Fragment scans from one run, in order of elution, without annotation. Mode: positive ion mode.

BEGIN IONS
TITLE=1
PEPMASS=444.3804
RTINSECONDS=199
59.0640 400
310.2131 295
315.1802 198
323.2326 184
324.2325 519
399.2431 223
427.2371 154
427.2979 115
427.3130 77
427.3757 38
444.3833 999
END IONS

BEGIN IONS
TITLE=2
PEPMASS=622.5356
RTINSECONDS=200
227.1627 27
263.2107 29
279.2307 108
339.2429 95
405.3714 27
417.3555 18
451.2244 94
477.3889 19
523.4566 30
557.2739 42
559.4702 349
562.3235 52
569.4949 21
577.4867 252
587.4935 79
587.5103 54
604.3930 54
604.4443 141
605.3962 22
605.4761 22
620.5723 44
622.5357 999
END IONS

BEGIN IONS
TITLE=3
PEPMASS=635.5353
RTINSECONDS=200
59.0630 352
337.1963 54
337.2222 54
355.2171 999
413.2582 90
575.3900 142
599.4016 36
599.4948 109
618.1679 110
END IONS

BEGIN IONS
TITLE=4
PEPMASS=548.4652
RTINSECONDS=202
119.0860 251
133.0646 71
251.2028 91
263.1248 80
279.2389 83
307.1165 33
397.2072 58
411.1748 161
488.2791 83
513.4390 99
531.2737 999
531.4257 129
531.4521 132
END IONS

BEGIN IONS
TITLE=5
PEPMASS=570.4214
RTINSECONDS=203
89.0598 52
103.0422 45
133.0878 51
179.0444 15
270.2476 18
385.2004 33
385.2202 228
419.2735 45
428.9981 138
445.0075 70
459.0243 119
489.4759 73
499.4436 25
499.4656 25
517.4528 277
535.4577 51
535.4724 128
553.3559 78
570.4146 999
END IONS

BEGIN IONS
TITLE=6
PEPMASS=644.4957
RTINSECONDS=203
89.0610 17
89.0671 10
133.0858 43
133.0921 8
177.1119 24
177.1232 14
221.1515 22
221.1716 32
257.2462 12
282.2590 12
353.2029 27
459.2566 16
459.2812 81
459.2978 45
499.4483 16
627.4812 18
644.4940 999
END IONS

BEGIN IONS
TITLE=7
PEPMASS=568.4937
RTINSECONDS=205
59.0670 42
100.1131 37
119.0899 120
135.1161 144
173.1321 60
237.2120 57
279.2310 283
415.3406 72
469.4611 119
479.4294 40
487.4295 101
487.4584 81
497.4361 271
515.4421 463
533.4479 999
550.3797 151
551.3561 76
551.4666 542
568.4893 790
END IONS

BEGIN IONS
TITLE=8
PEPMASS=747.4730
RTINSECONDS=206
163.1124 34
219.1754 34
276.0970 201
294.0939 32
382.1396 79
400.1459 87
438.2010 139
456.2189 58
488.1852 44
506.1915 384
544.2375 80
562.2530 440
600.2998 111
618.3165 999
674.3771 406
730.4443 197
747.4716 636
END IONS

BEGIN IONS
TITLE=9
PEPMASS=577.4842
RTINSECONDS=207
119.0873 110
133.0667 54
263.1320 49
265.2126 58
305.2525 53
391.3565 165
398.2072 88
405.3605 47
429.3670 49
435.3436 42
443.3921 36
445.3632 43
477.4053 44
523.4496 115
531.2809 43
532.2760 537
541.4553 156
559.4481 60
559.4691 360
559.4955 56
560.4733 36
577.4785 999
END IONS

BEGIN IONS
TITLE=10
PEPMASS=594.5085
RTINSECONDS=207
155.1102 37
261.2303 42
265.2124 38
279.2324 349
297.2395 45
307.2572 33
319.2706 38
391.3590 56
405.3703 70
477.3965 93
487.0673 42
513.4667 53
523.4481 101
541.4426 61
541.4639 155
559.4699 999
577.4797 768
594.5014 379
END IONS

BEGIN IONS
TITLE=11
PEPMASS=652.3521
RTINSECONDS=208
88.1142 179
323.1776 16
425.2867 6
590.3314 49
590.3658 22
635.3738 28
652.3511 999
END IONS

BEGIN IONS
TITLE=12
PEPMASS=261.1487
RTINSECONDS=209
55.0577 108
98.9769 999
99.9788 254
140.0016 451
141.0399 129
142.0340 130
158.9941 229
159.0288 137
159.9959 230
160.0066 46
160.0370 184
177.0702 48
201.0588 52
242.9496 170
END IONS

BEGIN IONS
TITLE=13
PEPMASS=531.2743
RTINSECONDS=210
117.0647 44
119.0853 449
133.0652 155
235.1398 31
235.1526 37
263.1285 67
397.2079 123
411.1840 42
471.2050 59
531.2676 999
END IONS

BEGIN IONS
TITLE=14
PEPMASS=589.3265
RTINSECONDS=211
59.0643 165
589.3285 999
END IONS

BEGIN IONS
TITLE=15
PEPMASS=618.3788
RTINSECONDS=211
88.1138 297
558.1730 56
559.1588 139
573.3369 56
601.3235 77
603.1679 19
618.3747 999
END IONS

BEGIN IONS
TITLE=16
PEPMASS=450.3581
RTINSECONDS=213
59.0636 999
60.0650 68
60.0683 34
60.0851 191
88.1151 62
149.0230 32
149.0278 113
167.0709 34
184.0733 71
264.1256 43
390.2196 78
391.3105 156
415.3466 340
415.3771 98
432.0887 55
433.1620 164
433.2234 164
433.3292 82
433.3644 192
END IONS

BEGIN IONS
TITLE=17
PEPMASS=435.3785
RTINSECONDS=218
90.0527 11
118.0417 13
184.0810 21
211.0754 73
212.0771 17
306.1223 7
352.1909 66
361.1837 30
362.1819 83
362.1957 30
418.2440 64
435.3826 999
END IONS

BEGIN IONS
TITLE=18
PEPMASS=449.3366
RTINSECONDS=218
59.0636 529
449.3365 999
END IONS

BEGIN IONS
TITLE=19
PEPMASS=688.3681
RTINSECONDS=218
105.0704 94
118.9963 29
133.0838 62
233.1165 20
247.0978 189
271.1329 107
285.1738 361
391.2849 172
403.2150 40
431.2291 386
511.2732 272
551.2709 251
551.2971 231
671.3302 462
671.3746 156
688.3713 999
END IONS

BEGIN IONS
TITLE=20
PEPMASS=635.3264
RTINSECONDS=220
163.1145 18
205.0348 14
215.1433 8
219.1736 68
223.0490 14
241.1921 9
271.2070 15
279.1129 37
305.0274 8
335.1741 14
361.0957 30
467.1410 79
500.1417 11
523.2011 174
573.1817 10
579.2610 275
618.1619 13
635.3242 999
END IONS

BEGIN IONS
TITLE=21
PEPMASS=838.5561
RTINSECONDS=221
184.0723 134
653.5387 11
710.4609 16
712.4620 9
779.4800 17
802.5331 94
820.5427 268
838.5552 999
END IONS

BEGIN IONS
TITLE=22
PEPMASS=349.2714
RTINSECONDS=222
149.0213 18
265.1668 8
266.1019 16
296.9135 41
307.1379 25
314.9288 51
331.9622 35
332.0203 35
349.2728 999
END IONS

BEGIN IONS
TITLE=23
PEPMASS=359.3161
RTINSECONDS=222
57.0730 31
59.0650 102
71.0832 34
71.0906 86
85.1037 75
88.1164 38
102.1257 41
109.0994 64
249.2483 96
267.2697 216
285.2722 103
299.3102 106
303.1094 106
341.2892 252
341.3073 999
342.0969 919
END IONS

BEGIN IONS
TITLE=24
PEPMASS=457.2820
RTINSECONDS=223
155.0327 225
285.1828 76
289.0960 346
323.2208 639
337.2305 83
337.2525 207
345.1649 126
397.2546 45
397.2917 450
401.2234 999
401.2522 91
440.2639 47
END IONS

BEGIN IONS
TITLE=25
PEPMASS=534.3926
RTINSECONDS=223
88.1150 717
369.0084 80
397.0428 999
439.1345 438
517.2358 380
END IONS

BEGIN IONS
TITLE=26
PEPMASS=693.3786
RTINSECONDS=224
59.0628 103
633.1771 65
633.2018 24
633.4485 16
693.3793 999
END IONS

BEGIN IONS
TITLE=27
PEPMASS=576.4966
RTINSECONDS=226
279.2321 335
305.2513 30
523.4505 67
541.4639 167
559.4709 965
576.4930 999
END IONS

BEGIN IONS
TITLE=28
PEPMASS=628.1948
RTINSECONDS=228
207.0323 67
223.0631 242
241.0722 31
266.9988 204
281.0509 195
297.0812 69
341.0172 164
355.0695 901
371.1000 999
429.0880 153
445.1181 248
593.1547 66
611.1703 43
628.1929 594
END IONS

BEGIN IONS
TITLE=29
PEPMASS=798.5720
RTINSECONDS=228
149.0236 124
167.0325 41
184.0728 207
261.1502 41
279.1573 74
391.2830 671
762.5350 64
780.5508 999
END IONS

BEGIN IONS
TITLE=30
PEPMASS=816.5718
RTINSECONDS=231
184.0727 101
413.2661 7
633.4348 6
676.4542 15
716.4753 7
780.5402 9
798.5687 199
816.5739 999
END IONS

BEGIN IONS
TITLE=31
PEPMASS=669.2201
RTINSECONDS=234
59.0640 172
88.1161 16
219.1726 90
279.0959 14
413.2688 23
581.4459 7
596.3627 27
596.3895 20
616.1685 62
633.1675 14
633.4144 7
639.1624 28
652.3522 21
652.4261 14
669.2192 999
END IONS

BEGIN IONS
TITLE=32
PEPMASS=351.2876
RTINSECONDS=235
84.0819 8
85.0433 19
88.1166 8
197.1317 20
231.0265 10
231.0512 6
250.1132 13
250.1617 13
263.0537 24
272.8755 28
274.9826 10
291.1667 11
309.1560 15
309.2056 15
333.3127 8
334.2177 8
351.2870 999
END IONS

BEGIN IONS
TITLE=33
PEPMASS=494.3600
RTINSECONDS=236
88.1103 13
102.1327 25
104.0771 68
125.0049 28
322.3494 415
340.3445 26
340.3612 133
365.1928 53
435.1694 29
435.3600 69
476.3519 145
477.2972 36
494.3556 999
END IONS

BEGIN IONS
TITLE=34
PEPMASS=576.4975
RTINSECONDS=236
95.0868 33
209.1514 30
279.2329 747
447.3485 54
523.4520 45
541.4603 134
559.4716 999
576.4950 911
END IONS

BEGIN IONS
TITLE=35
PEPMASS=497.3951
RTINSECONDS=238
59.0645 186
104.1063 14
184.0706 104
185.0734 18
233.1494 10
259.1301 11
284.1739 6
377.0631 19
409.3568 20
413.2613 41
415.2658 79
415.2795 34
437.2522 28
437.2950 7
441.2085 7
453.2647 69
479.3179 80
497.3896 999
END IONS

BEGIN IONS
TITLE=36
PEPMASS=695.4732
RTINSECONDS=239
163.1139 37
219.1743 999
242.1133 89
580.5349 60
622.3829 55
635.3530 35
678.4423 239
695.4725 839
END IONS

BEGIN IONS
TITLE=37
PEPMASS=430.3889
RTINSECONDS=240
88.1118 7
98.1010 9
109.1003 9
114.0908 12
116.1036 8
156.1352 46
174.1475 82
297.2807 229
395.3437 7
413.3724 26
430.3882 999
END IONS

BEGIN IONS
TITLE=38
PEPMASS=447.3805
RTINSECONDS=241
84.0758 53
401.3749 39
411.3642 39
429.3827 279
447.3747 999
END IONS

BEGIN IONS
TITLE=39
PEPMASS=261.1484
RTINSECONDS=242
98.9758 999
99.9793 61
99.9864 30
114.0633 130
139.9966 36
140.0038 144
141.0135 289
141.0344 72
159.0261 192
159.0366 115
159.9686 38
160.0329 38
END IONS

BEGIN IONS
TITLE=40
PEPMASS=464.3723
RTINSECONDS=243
74.0986 713
207.0306 35
223.0614 36
281.0555 27
297.0937 28
355.0473 23
355.0691 108
417.3146 24
464.3729 999
END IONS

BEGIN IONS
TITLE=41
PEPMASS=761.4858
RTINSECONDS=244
179.1068 43
219.1745 885
688.3938 32
743.5427 41
744.4530 106
761.4846 999
END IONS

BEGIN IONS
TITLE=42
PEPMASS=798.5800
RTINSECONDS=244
149.0231 71
184.0737 237
391.2838 404
780.5518 999
END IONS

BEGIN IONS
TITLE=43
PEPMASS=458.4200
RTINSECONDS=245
88.1138 474
132.1466 55
173.0432 63
285.1701 81
286.1786 108
363.3222 122
397.2901 64
398.2952 640
441.3088 67
441.3992 101
458.4186 999
END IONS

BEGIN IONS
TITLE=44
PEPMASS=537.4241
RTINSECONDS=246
59.0630 160
119.0889 10
236.1456 6
271.2125 8
337.2049 9
403.2935 10
419.3456 10
430.0756 5
477.3189 15
479.3819 41
519.4565 12
535.7174 12
537.4260 999
END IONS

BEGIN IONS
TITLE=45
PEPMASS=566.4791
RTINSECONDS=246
88.1137 329
369.3523 664
479.3716 44
548.3723 23
548.3942 23
566.4748 999
END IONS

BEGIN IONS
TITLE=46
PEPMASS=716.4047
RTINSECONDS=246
119.0863 196
133.0664 39
285.1697 61
411.2009 34
431.2308 145
539.2905 67
563.2839 141
563.2988 32
565.3045 423
617.1849 44
699.3718 970
716.3998 999
END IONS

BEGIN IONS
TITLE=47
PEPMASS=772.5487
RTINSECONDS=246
184.0740 263
754.5366 999
772.5492 880
END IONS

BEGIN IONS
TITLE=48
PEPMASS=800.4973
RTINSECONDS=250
149.0216 42
184.0740 179
185.0793 32
186.0738 41
393.2867 46
782.5601 999
783.4415 32
800.5057 365
END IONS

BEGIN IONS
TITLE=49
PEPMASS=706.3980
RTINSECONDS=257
88.0767 7
88.1136 213
184.0695 18
341.0072 7
413.2663 14
414.2956 11
414.3143 7
415.2924 13
415.3060 29
632.1777 18
646.1635 14
646.2066 32
646.2899 18
706.4027 999
END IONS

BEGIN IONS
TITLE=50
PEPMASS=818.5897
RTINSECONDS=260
184.0731 110
635.4633 69
759.4570 94
800.5789 189
818.5815 999
END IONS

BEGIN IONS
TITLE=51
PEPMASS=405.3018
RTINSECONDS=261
57.0718 40
57.0777 14
71.0876 148
85.1045 47
113.1280 22
113.1377 13
121.1038 27
127.1495 37
149.0232 386
167.0354 32
181.0247 25
241.0231 83
261.1488 60
275.1705 95
279.1569 31
387.3468 81
405.3018 999
END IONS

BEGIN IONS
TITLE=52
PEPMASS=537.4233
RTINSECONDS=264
59.0634 110
146.1570 36
282.0565 90
386.2940 23
399.0402 12
420.2404 12
430.0988 25
520.3864 95
537.4240 999
END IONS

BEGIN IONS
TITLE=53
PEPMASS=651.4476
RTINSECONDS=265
130.0245 53
184.0728 39
185.0848 24
198.0864 335
219.1718 370
261.1059 126
383.3329 17
416.2542 292
541.4592 13
542.4713 27
578.2380 24
591.2772 14
591.4420 61
634.3813 51
634.4127 44
634.4267 49
651.4489 999
END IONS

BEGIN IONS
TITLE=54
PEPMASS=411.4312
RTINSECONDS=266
69.0695 99
71.0910 59
74.0998 273
88.1133 999
95.0883 49
109.1026 118
133.1304 34
149.1319 41
150.0252 49
151.0280 61
155.1055 74
163.1512 42
239.1417 46
293.2807 85
311.2919 211
324.3297 263
351.1675 149
351.2614 93
394.2004 59
394.2256 59
402.7767 60
411.4284 738
END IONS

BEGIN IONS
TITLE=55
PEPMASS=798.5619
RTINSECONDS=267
184.0739 212
391.2851 33
615.4844 56
739.4797 87
780.5540 999
798.5576 942
END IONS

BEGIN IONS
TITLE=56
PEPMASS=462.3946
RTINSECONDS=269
164.9844 44
178.9997 82
247.0660 79
261.0793 34
329.1396 30
427.2506 999
444.3843 109
445.2715 30
462.3949 112
END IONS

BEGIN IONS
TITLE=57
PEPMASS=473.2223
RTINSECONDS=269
147.0202 111
147.1170 44
165.0298 39
210.9925 48
229.0005 41
305.0342 48
361.0975 105
417.1600 999
473.2216 381
END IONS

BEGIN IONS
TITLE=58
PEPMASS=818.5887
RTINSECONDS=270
184.0738 105
635.4506 5
635.4762 17
678.4683 22
718.4957 17
759.4606 31
800.5809 108
818.5902 999
END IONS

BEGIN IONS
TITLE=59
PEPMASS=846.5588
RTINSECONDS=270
184.0742 68
661.4637 39
662.4669 22
662.4993 11
663.4871 122
785.4849 16
786.4820 24
787.4792 238
828.5544 197
846.5565 999
END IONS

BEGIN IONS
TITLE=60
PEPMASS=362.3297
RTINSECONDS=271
216.1429 7
241.9943 46
327.1768 36
327.2298 116
345.1605 18
345.1854 9
362.3285 999
END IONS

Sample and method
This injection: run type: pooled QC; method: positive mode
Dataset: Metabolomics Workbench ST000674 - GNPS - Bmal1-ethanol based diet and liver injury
